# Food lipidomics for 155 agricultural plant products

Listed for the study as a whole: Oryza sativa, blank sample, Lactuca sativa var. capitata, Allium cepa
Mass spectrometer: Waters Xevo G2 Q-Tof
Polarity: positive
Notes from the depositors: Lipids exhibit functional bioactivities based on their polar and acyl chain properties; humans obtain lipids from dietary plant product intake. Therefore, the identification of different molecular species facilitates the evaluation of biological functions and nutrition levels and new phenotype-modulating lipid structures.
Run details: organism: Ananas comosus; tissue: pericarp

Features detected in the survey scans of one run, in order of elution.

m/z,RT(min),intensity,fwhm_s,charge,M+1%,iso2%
871.567,11.47,4.0e2,3,-,-,-
147.933,11.47,1.2e3,24,-,-,-
190.960,11.47,1.2e3,6,-,-,-
128.112,11.48,5.0e2,1,-,-,-
167.033,11.48,4.2e2,4,-,-,-
714.509,11.48,3.7e2,4,-,-,-
1093.296,11.49,5.4e2,2,-,-,-
171.152,11.49,7.2e2,2,-,-,-
279.164,11.49,5.1e2,5,-,-,-
114.092,11.49,4.0e2,5,-,-,-
392.292,11.50,6.2e2,3,-,-,-
171.143,11.50,3.7e2,2,-,-,-
129.100,11.50,3.9e2,2,-,-,-
183.152,11.51,4.2e2,2,-,-,-
427.374,11.51,5.6e2,2,-,-,-
301.217,11.52,5.3e2,8,-,-,-
169.140,11.52,3.9e2,2,-,-,-
391.281,11.52,1.4e3,3,-,-,-
1033.776,11.53,5.8e2,7,-,-,-
690.513,11.53,4.8e2,2,-,-,-
871.549,11.53,4.6e2,2,-,-,-
198.161,11.54,3.8e2,1,-,-,-
872.576,11.55,5.5e2,2,-,-,-
984.919,11.55,5.4e2,3,-,-,-
128.107,11.55,4.2e2,2,-,-,-
237.173,11.55,3.9e2,2,-,-,-
149.024,11.56,9.3e2,3,-,-,-
1031.767,11.56,5.0e2,2,-,-,-
279.158,11.56,4.4e2,2,-,-,-
871.574,11.57,5.6e2,4,-,-,-
1092.799,11.57,4.2e2,2,-,-,-
983.944,11.58,3.6e2,2,-,-,-
171.150,11.58,5.6e2,7,-,-,-
427.385,11.58,4.5e2,2,-,-,-
151.125,11.59,5.4e2,2,-,-,-
871.563,11.59,4.5e2,2,-,-,-
916.868,11.60,6.4e2,2,1,31,-
183.148,11.60,5.4e2,7,-,-,-
279.163,11.60,4.4e2,1,-,-,-
985.929,11.60,4.2e2,2,-,-,-
128.108,11.60,4.2e2,11,-,-,-
1032.781,11.60,4.0e2,2,-,-,-
916.877,11.61,7.2e2,2,-,-,-
427.375,11.62,5.9e2,4,-,-,-
1032.765,11.62,5.1e2,2,-,-,-
983.912,11.62,6.6e2,2,-,-,-
125.109,11.62,3.9e2,5,-,-,-
917.884,11.63,5.0e2,2,-,-,-
944.898,11.63,8.7e2,6,-,-,-
183.153,11.64,4.1e2,3,-,-,-
984.970,11.64,3.8e2,2,-,-,-
128.105,11.65,5.2e2,2,-,-,-
1093.312,11.65,5.0e2,1,-,-,-
392.279,11.65,7.2e2,1,-,-,-
129.104,11.65,5.8e2,4,-,-,-
690.499,11.65,4.3e2,3,-,-,-
301.219,11.66,5.7e2,3,-,-,-
111.093,11.66,1.2e3,7,-,-,-
279.161,11.66,5.9e2,2,-,-,-
114.092,11.66,5.7e2,2,-,-,-
149.025,11.67,1.2e3,20,-,-,-
392.283,11.67,6.6e2,1,-,-,-
871.572,11.67,5.8e2,1,-,-,-
872.562,11.67,4.1e2,1,-,-,-
167.034,11.68,5.1e2,4,-,-,-
170.129,11.69,1.4e3,5,-,-,-
871.562,11.69,4.2e2,2,-,-,-
114.095,11.70,4.8e2,2,-,-,-
147.929,11.70,6.5e2,2,-,-,-
207.156,11.70,4.5e2,2,-,-,-
301.216,11.71,5.6e2,3,-,-,-
171.151,11.72,7.5e2,3,-,-,-
235.171,11.72,4.0e2,3,-,-,-
207.160,11.72,3.9e2,3,-,-,-
114.092,11.73,3.6e2,11,-,-,-
691.505,11.74,3.8e2,2,-,-,-
155.117,11.74,4.3e2,2,-,-,-
199.175,11.74,3.8e2,2,-,-,-
427.377,11.75,6.2e2,4,-,-,-
153.140,11.75,3.9e2,1,-,-,-
169.134,11.76,9.9e2,5,-,-,-
125.107,11.76,7.2e2,3,-,-,-
183.148,11.77,6.2e2,2,-,-,-
690.504,11.78,4.5e2,4,-,-,-
199.171,11.78,3.7e2,2,-,-,-
129.108,11.79,4.0e2,4,-,-,-
129.102,11.80,5.2e2,1,-,-,-
188.954,11.82,6.8e2,3,-,-,-
301.217,11.82,6.4e2,2,-,-,-
871.560,11.82,4.7e2,3,-,-,-
149.932,11.82,1.2e3,10,-,-,-
167.038,11.82,4.7e2,1,-,-,-
128.108,11.83,6.4e2,3,-,-,-
419.308,11.84,7.3e2,2,-,-,-
427.379,11.85,5.6e2,7,-,-,-
716.520,11.86,3.7e2,5,-,-,-
279.163,11.86,4.3e2,5,-,-,-
155.116,11.87,5.6e2,2,-,-,-
183.151,11.87,5.4e2,3,-,-,-
392.290,11.87,5.8e2,4,-,-,-
